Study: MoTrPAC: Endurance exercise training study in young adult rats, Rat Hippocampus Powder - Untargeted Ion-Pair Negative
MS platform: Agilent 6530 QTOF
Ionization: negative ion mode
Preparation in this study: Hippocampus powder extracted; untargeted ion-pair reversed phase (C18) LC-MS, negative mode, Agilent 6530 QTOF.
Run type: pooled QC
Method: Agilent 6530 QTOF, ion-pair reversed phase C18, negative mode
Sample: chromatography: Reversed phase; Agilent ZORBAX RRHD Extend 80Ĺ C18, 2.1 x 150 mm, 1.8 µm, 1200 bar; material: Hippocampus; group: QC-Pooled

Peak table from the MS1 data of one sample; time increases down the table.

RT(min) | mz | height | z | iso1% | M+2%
0.19 | 558.960 | 1.0e3 | - | - | -
0.22 | 618.924 | 1.1e3 | - | - | -
0.29 | 234.976 | 1.4e3 | - | - | -
0.32 | 310.202 | 2.1e3 | - | - | -
0.34 | 558.966 | 9.7e2 | - | - | -
0.35 | 580.986 | 1.5e3 | - | - | -
0.40 | 638.961 | 9.6e2 | - | - | -
0.44 | 634.916 | 9.7e2 | - | - | -
0.45 | 616.917 | 1.4e3 | - | - | -
0.50 | 638.969 | 1.2e3 | - | - | -
0.57 | 614.916 | 1.2e3 | - | - | -
0.60 | 532.916 | 1.1e3 | - | - | -
0.62 | 534.920 | 1.1e3 | - | - | -
0.62 | 536.920 | 1.0e3 | - | - | -
0.65 | 680.956 | 1.4e3 | - | - | -
0.65 | 634.882 | 1.0e3 | - | - | -
0.67 | 740.946 | 9.7e2 | - | - | -
0.72 | 558.964 | 1.3e3 | - | - | -
0.77 | 694.907 | 9.6e2 | - | - | -
0.78 | 714.952 | 1.0e3 | - | - | -
0.83 | 498.983 | 1.6e3 | - | - | -
0.83 | 658.933 | 1.0e3 | - | - | -
0.88 | 634.935 | 1.1e3 | - | - | -
0.92 | 576.941 | 1.1e3 | - | - | -
0.92 | 698.937 | 9.6e2 | - | - | -
0.93 | 381.011 | 1.0e3 | - | - | -
0.95 | 1037.930 | 1.9e3 | - | - | -
0.95 | 116.929 | 1.8e3 | - | - | -
1.00 | 644.986 | 3.5e3 | - | - | -
1.00 | 842.950 | 2.9e3 | - | - | -
1.02 | 480.983 | 4.1e3 | - | - | -
1.02 | 864.947 | 4.0e3 | - | - | -
1.02 | 562.984 | 3.6e3 | - | - | -
1.02 | 1185.917 | 3.0e3 | - | - | -
1.02 | 659.964 | 2.9e3 | - | - | -
1.02 | 578.962 | 2.7e3 | - | - | -
1.02 | 858.919 | 2.0e3 | - | - | -
1.08 | 1018.982 | 4.7e3 | - | - | -
1.08 | 870.946 | 3.5e3 | - | - | -
1.08 | 1050.945 | 3.2e3 | - | - | -
1.08 | 1134.945 | 2.3e3 | - | - | -
1.08 | 937.979 | 2.3e3 | - | - | -
1.08 | 881.042 | 2.0e3 | - | - | -
1.10 | 283.047 | 4.4e3 | - | - | -
1.10 | 381.029 | 4.3e3 | - | - | -
1.10 | 397.004 | 4.0e3 | - | - | -
1.10 | 1164.429 | 3.8e3 | - | - | -
1.10 | 1039.915 | 3.6e3 | - | - | -
1.10 | 1132.942 | 3.5e3 | - | - | -
1.10 | 469.058 | 3.2e3 | - | - | -
1.10 | 1109.009 | 2.8e3 | - | - | -
1.10 | 1124.854 | 2.7e3 | - | - | -
1.10 | 1131.901 | 2.6e3 | - | - | -
1.10 | 549.935 | 2.5e3 | - | - | -
1.10 | 299.021 | 2.4e3 | - | - | -
1.10 | 968.942 | 2.2e3 | - | - | -
1.10 | 1177.953 | 1.8e3 | - | - | -
1.12 | 863.991 | 4.7e3 | - | - | -
1.12 | 684.002 | 4.6e3 | - | - | -
1.12 | 1097.951 | 4.5e3 | - | - | -
1.12 | 1129.913 | 4.5e3 | 2 | 72 | -
1.12 | 1016.950 | 4.3e3 | 2 | 63 | -
1.12 | 1148.938 | 4.3e3 | - | - | -
1.12 | 254.984 | 4.2e3 | - | - | -
1.12 | 748.034 | 4.2e3 | - | - | -
1.12 | 1155.439 | 3.7e3 | 1 | 112 | -
1.12 | 1080.908 | 3.6e3 | - | - | -
1.12 | 1172.421 | 3.5e3 | - | - | -
1.12 | 1015.954 | 3.4e3 | - | - | -
1.12 | 1142.967 | 3.2e3 | - | - | -
1.12 | 1137.905 | 3.1e3 | - | - | -
1.12 | 1106.449 | 3.0e3 | 1 | 102 | -
1.12 | 1058.452 | 3.0e3 | - | - | -
1.12 | 982.935 | 2.8e3 | - | - | -
1.12 | 486.031 | 2.8e3 | - | - | -
1.12 | 1066.444 | 2.8e3 | 2 | 141 | -
1.12 | 1122.424 | 2.8e3 | - | - | -
1.12 | 1124.415 | 2.8e3 | - | - | -
1.12 | 999.912 | 2.7e3 | - | - | -
1.12 | 568.044 | 2.7e3 | - | - | -
1.12 | 1181.401 | 2.6e3 | - | - | -
1.12 | 945.998 | 2.6e3 | 1 | 74 | -
1.12 | 1048.898 | 2.6e3 | - | - | -
1.12 | 1145.901 | 1.9e3 | - | - | -
1.12 | 451.952 | 1.9e3 | - | - | -
1.12 | 1027.993 | 1.7e3 | - | - | -
1.13 | 1080.924 | 4.7e3 | - | - | -
1.13 | 1107.938 | 4.1e3 | - | - | -
1.13 | 1179.959 | 4.1e3 | - | - | -
1.13 | 1077.935 | 2.3e3 | - | - | -
1.22 | 325.126 | 4.2e3 | - | - | -
1.22 | 242.080 | 2.1e3 | - | - | -
1.22 | 316.117 | 1.6e3 | - | - | -
1.23 | 286.978 | 4.0e3 | - | - | -
1.23 | 271.004 | 3.9e3 | - | - | -
1.23 | 667.231 | 3.4e3 | - | - | -
1.23 | 361.139 | 2.6e3 | - | - | -
1.23 | 528.107 | 2.2e3 | - | - | -
1.25 | 410.128 | 4.5e3 | - | - | -
1.25 | 973.207 | 3.3e3 | - | - | -
1.25 | 1135.199 | 2.6e3 | - | - | -
1.25 | 537.007 | 2.5e3 | - | - | -
1.25 | 521.034 | 2.0e3 | - | - | -
1.25 | 278.981 | 1.9e3 | - | - | -
1.25 | 723.182 | 1.5e3 | - | - | -
1.25 | 1016.249 | 1.3e3 | - | - | -
1.27 | 459.140 | 2.6e3 | - | - | -
1.27 | 364.093 | 2.0e3 | - | - | -
1.27 | 535.144 | 1.2e3 | - | - | -
1.28 | 851.231 | 2.5e3 | - | - | -
1.28 | 727.231 | 2.2e3 | - | - | -
1.28 | 394.106 | 1.4e3 | - | - | -
1.28 | 527.086 | 1.0e3 | - | - | -
1.30 | 601.202 | 4.0e3 | 1 | 33 | -
1.30 | 726.215 | 3.3e3 | - | - | -
1.30 | 470.134 | 2.5e3 | - | - | -
1.30 | 988.353 | 1.4e3 | - | - | -
1.30 | 664.302 | 1.4e3 | - | - | -
1.30 | 1119.422 | 1.1e3 | - | - | -
1.30 | 789.225 | 1.1e3 | - | - | -
1.32 | 1073.394 | 4.0e3 | 1 | 52 | -
1.32 | 1041.493 | 3.8e3 | 1 | 78 | -
1.32 | 388.159 | 2.7e3 | - | - | -
1.32 | 669.340 | 2.0e3 | - | - | -
1.32 | 519.222 | 1.9e3 | - | - | -
1.32 | 1167.007 | 1.7e3 | - | - | -
1.32 | 1193.617 | 1.6e3 | - | - | -
1.32 | 863.339 | 1.4e3 | - | - | -
1.32 | 994.406 | 1.2e3 | - | - | -
1.32 | 628.177 | 1.2e3 | - | - | -
1.32 | 1125.478 | 1.1e3 | - | - | -
1.33 | 1047.547 | 4.6e3 | 1 | 40 | -
1.33 | 276.131 | 2.4e3 | - | - | -
1.33 | 407.201 | 2.3e3 | - | - | -
1.33 | 1079.448 | 2.2e3 | - | - | -
1.33 | 277.059 | 1.8e3 | - | - | -
1.33 | 1057.420 | 1.6e3 | - | - | -
1.33 | 669.205 | 1.6e3 | - | - | -
1.33 | 539.200 | 1.2e3 | - | - | -
1.33 | 1188.579 | 9.6e2 | - | - | -
1.35 | 857.454 | 4.0e3 | - | - | -
1.35 | 589.262 | 3.2e3 | 1 | 45 | -
1.35 | 1045.008 | 3.1e3 | 1 | 26 | -
1.35 | 466.124 | 2.9e3 | - | - | -
1.35 | 283.114 | 1.6e3 | - | - | -
1.35 | 795.280 | 1.5e3 | - | - | -
1.35 | 664.213 | 1.5e3 | - | - | -
1.35 | 686.239 | 1.2e3 | - | - | -
1.35 | 676.323 | 1.1e3 | - | - | -
1.37 | 452.138 | 4.4e3 | - | - | -
1.37 | 796.287 | 1.7e3 | - | - | -
1.37 | 472.179 | 1.7e3 | - | - | -
1.37 | 533.142 | 1.3e3 | - | - | -
1.37 | 790.231 | 1.0e3 | - | - | -
1.38 | 569.213 | 4.7e3 | - | - | -
1.38 | 432.087 | 2.2e3 | - | - | -
1.40 | 313.128 | 4.2e3 | - | - | -
1.40 | 716.287 | 4.1e3 | - | - | -
1.40 | 899.352 | 3.2e3 | 1 | 39 | -
1.40 | 579.163 | 1.8e3 | - | - | -
1.40 | 851.251 | 1.7e3 | - | - | -
1.40 | 496.194 | 1.4e3 | - | - | -
1.40 | 369.099 | 1.2e3 | - | - | -
1.40 | 1077.391 | 1.1e3 | - | - | -
1.42 | 448.094 | 3.7e3 | - | - | -
1.42 | 768.283 | 3.5e3 | - | - | -
1.42 | 454.145 | 2.9e3 | - | - | -
1.42 | 720.183 | 2.7e3 | - | - | -
1.42 | 1050.320 | 2.6e3 | - | - | -
1.42 | 543.169 | 2.4e3 | - | - | -
1.42 | 988.373 | 2.4e3 | - | - | -
1.42 | 1040.370 | 2.1e3 | - | - | -
1.42 | 678.133 | 1.5e3 | - | - | -
1.42 | 696.220 | 1.3e3 | - | - | -
1.42 | 566.161 | 1.2e3 | - | - | -
1.42 | 1092.366 | 1.1e3 | - | - | -
1.42 | 293.063 | 1.0e3 | - | - | -
1.43 | 867.254 | 4.3e3 | - | - | -
1.43 | 835.156 | 3.7e3 | - | - | -
1.43 | 778.232 | 3.7e3 | - | - | -
1.43 | 1008.273 | 3.1e3 | - | - | -
1.43 | 694.140 | 3.0e3 | - | - | -
1.43 | 422.050 | 3.0e3 | - | - | -
1.43 | 553.119 | 2.9e3 | - | - | -
1.43 | 909.301 | 2.9e3 | - | - | -
1.43 | 889.236 | 2.6e3 | 1 | 36 | -
1.43 | 1149.291 | 2.4e3 | - | - | -
1.43 | 847.189 | 2.1e3 | - | - | -
1.43 | 1171.271 | 1.9e3 | - | - | -
1.43 | 1030.253 | 1.7e3 | - | - | -
1.43 | 988.210 | 1.6e3 | - | - | -
1.43 | 748.217 | 1.4e3 | 1 | 55 | -
1.43 | 1191.337 | 1.4e3 | - | - | -
1.43 | 633.120 | 1.3e3 | - | - | -
1.43 | 434.083 | 1.0e3 | - | - | -
1.43 | 931.282 | 1.0e3 | - | - | -
1.43 | 1139.344 | 9.8e2 | - | - | -
1.45 | 78.960 | 3.4e3 | - | - | -
1.45 | 1018.223 | 3.1e3 | - | - | -
1.45 | 1040.203 | 3.1e3 | - | - | -
1.45 | 919.251 | 2.9e3 | 1 | 43 | -
1.45 | 758.167 | 2.9e3 | - | - | -
1.45 | 1060.272 | 2.7e3 | 1 | 42 | -
1.45 | 617.149 | 2.3e3 | - | - | -
1.45 | 857.140 | 2.2e3 | 1 | 41 | -
1.45 | 716.118 | 2.0e3 | - | - | -
1.45 | 1159.238 | 1.9e3 | - | - | -
1.45 | 774.138 | 1.9e3 | - | - | -
1.45 | 606.119 | 1.8e3 | - | - | -
1.45 | 1139.176 | 1.6e3 | - | - | -
1.45 | 1046.225 | 1.4e3 | - | - | -
1.45 | 873.107 | 1.4e3 | - | - | -
1.45 | 611.143 | 1.2e3 | - | - | -
1.45 | 863.159 | 1.2e3 | - | - | -
1.45 | 921.168 | 1.0e3 | - | - | -
1.47 | 899.185 | 3.4e3 | - | - | -
1.47 | 915.158 | 2.1e3 | - | - | -
1.47 | 1181.222 | 2.0e3 | - | - | -
1.47 | 998.159 | 2.0e3 | - | - | -
1.47 | 1056.173 | 1.7e3 | - | - | -
1.47 | 961.297 | 1.4e3 | - | - | -
1.47 | 1197.190 | 1.3e3 | - | - | -
1.47 | 1082.255 | 1.2e3 | - | - | -
1.47 | 895.089 | 9.9e2 | - | - | -
1.47 | 1036.112 | 9.7e2 | - | - | -
1.47 | 1102.315 | 9.6e2 | - | - | -
1.47 | 1177.131 | 9.6e2 | - | - | -
1.48 | 941.231 | 1.5e3 | - | - | -
1.48 | 1062.183 | 1.2e3 | - | - | -
1.48 | 648.164 | 1.0e3 | - | - | -
1.50 | 506.144 | 2.0e3 | - | - | -
1.50 | 173.009 | 1.8e3 | - | - | -
1.50 | 967.153 | 1.6e3 | - | - | -
1.50 | 1112.265 | 1.6e3 | - | - | -
1.50 | 971.248 | 1.5e3 | - | - | -
1.50 | 1192.172 | 1.4e3 | - | - | -
1.50 | 953.099 | 1.3e3 | - | - | -
1.50 | 1170.191 | 1.2e3 | - | - | -
1.50 | 989.137 | 1.2e3 | - | - | -
1.50 | 824.039 | 1.1e3 | - | - | -
1.52 | 1070.220 | 4.4e3 | 1 | 30 | -
1.52 | 784.088 | 3.1e3 | - | - | -
1.52 | 1092.201 | 3.1e3 | - | - | -
1.52 | 806.069 | 2.0e3 | - | - | -
1.52 | 810.165 | 1.9e3 | - | - | -
1.52 | 486.079 | 1.7e3 | - | - | -
1.52 | 830.228 | 1.6e3 | - | - | -
1.52 | 993.234 | 1.4e3 | - | - | -
1.52 | 1114.183 | 1.4e3 | - | - | -
1.52 | 826.135 | 1.2e3 | - | - | -
1.52 | 332.040 | 1.1e3 | - | - | -
1.52 | 985.122 | 1.0e3 | - | - | -
1.52 | 1152.134 | 9.6e2 | - | - | -
1.53 | 1050.155 | 3.9e3 | 1 | 35 | -
1.53 | 314.029 | 3.9e3 | - | - | -
1.53 | 925.106 | 3.6e3 | 1 | 29 | 18
1.53 | 951.183 | 2.7e3 | 1 | 32 | -
1.53 | 746.135 | 2.7e3 | - | - | -
1.53 | 931.118 | 2.4e3 | - | - | -
1.53 | 1088.106 | 2.3e3 | 1 | 45 | -
1.53 | 1024.076 | 2.2e3 | 1 | 45 | -
1.53 | 1108.172 | 1.7e3 | - | - | -
1.53 | 242.080 | 1.7e3 | - | - | -
1.53 | 1130.153 | 1.7e3 | 1 | 57 | -
1.53 | 965.057 | 1.4e3 | - | - | -
1.53 | 910.137 | 1.4e3 | - | - | -
1.53 | 1134.249 | 1.3e3 | - | - | -
1.53 | 669.144 | 1.3e3 | - | - | -
1.53 | 665.052 | 1.2e3 | - | - | -
1.53 | 802.057 | 1.0e3 | - | - | -
1.55 | 303.013 | 4.5e3 | - | - | -
1.55 | 627.098 | 4.3e3 | 1 | 16 | -
1.55 | 1191.175 | 4.3e3 | - | - | -
1.55 | 1169.191 | 4.0e3 | - | - | -
1.55 | 1066.123 | 2.8e3 | 1 | 43 | -
1.55 | 643.070 | 2.2e3 | - | - | -
1.55 | 1187.078 | 2.2e3 | - | - | -
1.55 | 563.069 | 2.0e3 | - | - | -
1.55 | 943.080 | 1.5e3 | - | - | -
1.55 | 502.051 | 1.2e3 | - | - | -
1.55 | 1148.131 | 1.1e3 | - | - | -
1.55 | 1064.027 | 1.0e3 | - | - | -
1.57 | 1149.125 | 3.8e3 | - | - | -
1.57 | 986.127 | 3.0e3 | - | - | -
1.57 | 460.004 | 2.9e3 | - | - | -
1.57 | 174.041 | 2.9e3 | - | - | -
1.57 | 947.089 | 2.7e3 | - | - | -
1.57 | 1127.144 | 2.3e3 | 1 | 50 | -
1.57 | 1072.137 | 2.2e3 | - | - | -
1.57 | 465.098 | 1.4e3 | - | - | -
1.57 | 1193.089 | 1.4e3 | - | - | -
1.57 | 1093.200 | 1.2e3 | - | - | -
1.57 | 901.025 | 1.2e3 | - | - | -
1.57 | 1094.119 | 1.2e3 | - | - | -
1.57 | 656.122 | 1.2e3 | - | - | -
1.57 | 1126.059 | 1.2e3 | - | - | -
1.57 | 973.166 | 1.1e3 | - | - | -
1.58 | 704.088 | 4.2e3 | 1 | 23 | -
1.58 | 726.070 | 4.0e3 | 1 | 17 | -
1.58 | 909.136 | 4.0e3 | - | - | -
1.58 | 585.051 | 3.4e3 | - | - | -
1.58 | 748.051 | 2.5e3 | - | - | -
1.58 | 607.033 | 2.3e3 | - | - | -
1.58 | 318.988 | 2.2e3 | - | - | -
1.58 | 1110.091 | 2.2e3 | - | - | -
1.58 | 1165.095 | 2.2e3 | 1 | 35 | -
1.58 | 1106.074 | 1.5e3 | 1 | 33 | -
1.58 | 649.080 | 1.4e3 | - | - | -
1.58 | 1104.078 | 1.3e3 | - | - | -
1.58 | 1062.029 | 1.1e3 | - | - | -
1.60 | 981.020 | 4.3e3 | - | - | -
1.60 | 867.089 | 3.7e3 | - | - | -
1.60 | 1008.108 | 3.7e3 | 1 | 23 | -
1.60 | 1171.108 | 2.4e3 | - | - | -
1.60 | 889.071 | 2.3e3 | 1 | 26 | -
1.60 | 790.099 | 2.2e3 | - | - | -
1.60 | 383.098 | 1.8e3 | - | - | -
1.60 | 969.069 | 1.7e3 | - | - | -
1.60 | 644.988 | 1.4e3 | - | - | -
1.60 | 1084.092 | 1.2e3 | - | - | -
1.60 | 661.041 | 1.0e3 | - | - | -
1.60 | 985.039 | 1.0e3 | - | - | -
1.60 | 477.973 | 1.0e3 | - | - | -
1.60 | 801.973 | 9.9e2 | - | - | -
1.60 | 942.995 | 9.9e2 | - | - | -
1.60 | 1126.139 | 9.6e2 | - | - | -
1.62 | 883.059 | 2.9e3 | - | - | -
1.62 | 742.039 | 2.7e3 | - | - | -
1.62 | 601.022 | 2.7e3 | - | - | -
1.62 | 764.022 | 2.2e3 | - | - | -
1.62 | 1030.090 | 2.1e3 | - | - | -
1.62 | 1046.060 | 2.0e3 | - | - | -
1.62 | 781.991 | 1.1e3 | - | - | -
1.62 | 923.009 | 1.0e3 | - | - | -
1.62 | 1150.123 | 1.0e3 | - | - | -
1.62 | 1042.041 | 9.8e2 | - | - | -
1.62 | 943.070 | 9.7e2 | - | - | -
1.62 | 618.990 | 9.7e2 | - | - | -
1.63 | 905.041 | 2.4e3 | - | - | -
1.63 | 466.014 | 1.8e3 | - | - | -
1.63 | 1068.040 | 1.6e3 | - | - | -
1.63 | 927.027 | 1.6e3 | - | - | -
1.63 | 1084.011 | 1.2e3 | - | - | -
1.63 | 683.026 | 1.0e3 | - | - | -
1.63 | 987.040 | 1.0e3 | - | - | -
1.63 | 921.009 | 1.0e3 | - | - | -
1.63 | 1128.061 | 9.9e2 | - | - | -
1.65 | 623.005 | 2.2e3 | - | - | -
1.65 | 982.991 | 1.6e3 | - | - | -
1.65 | 911.052 | 1.3e3 | - | - | -
1.65 | 982.019 | 1.3e3 | - | - | -
1.65 | 770.034 | 1.3e3 | - | - | -
1.65 | 953.104 | 1.0e3 | - | - | -
1.67 | 927.021 | 1.4e3 | 1 | 29 | -
1.67 | 1052.073 | 1.2e3 | - | - | -
1.67 | 481.987 | 1.1e3 | - | - | -
1.67 | 949.006 | 1.1e3 | - | - | -
1.67 | 461.002 | 1.0e3 | - | - | -
1.67 | 629.016 | 1.0e3 | - | - | -
1.68 | 786.004 | 1.9e3 | - | - | -
1.68 | 1090.023 | 1.2e3 | - | - | -
1.68 | 216.855 | 1.2e3 | - | - | -
1.70 | 239.938 | 2.3e3 | - | - | -
1.75 | 111.020 | 1.6e3 | - | - | -
1.77 | 148.044 | 3.8e3 | - | - | -
1.77 | 243.063 | 2.0e3 | - | - | -
1.80 | 319.077 | 2.5e3 | - | - | -
1.80 | 59.015 | 9.7e2 | - | - | -
1.82 | 230.047 | 1.9e3 | - | - | -
1.85 | 217.003 | 1.8e3 | - | - | -
1.85 | 488.010 | 1.0e3 | - | - | -
1.87 | 141.018 | 2.6e3 | - | - | -
1.87 | 552.042 | 1.1e3 | - | - | -
1.87 | 576.944 | 9.7e2 | - | - | -
1.88 | 143.992 | 1.2e3 | - | - | -
1.88 | 474.967 | 1.1e3 | - | - | -
1.88 | 456.995 | 9.8e2 | - | - | -
1.92 | 480.985 | 1.4e3 | - | - | -
1.92 | 598.959 | 1.1e3 | - | - | -
1.93 | 135.031 | 4.5e3 | - | - | -
1.93 | 580.983 | 1.1e3 | - | - | -
1.95 | 638.972 | 1.6e3 | - | - | -
1.97 | 479.002 | 1.5e3 | - | - | -
1.98 | 538.996 | 1.0e3 | - | - | -
2.02 | 293.052 | 1.6e3 | - | - | -
2.02 | 654.961 | 1.4e3 | - | - | -
2.02 | 234.973 | 1.4e3 | - | - | -
2.02 | 672.959 | 1.2e3 | - | - | -
2.02 | 321.021 | 1.2e3 | - | - | -
2.03 | 572.972 | 1.6e3 | - | - | -
2.03 | 451.042 | 1.4e3 | - | - | -
2.03 | 656.961 | 1.2e3 | - | - | -
2.03 | 516.958 | 1.2e3 | - | - | -
2.03 | 533.040 | 1.1e3 | - | - | -
2.03 | 414.978 | 1.1e3 | - | - | -
2.03 | 374.992 | 1.0e3 | - | - | -
2.05 | 397.006 | 2.5e3 | - | - | -
2.05 | 234.957 | 2.2e3 | - | - | -
2.05 | 621.001 | 1.5e3 | - | - | -
2.05 | 490.966 | 1.4e3 | - | - | -
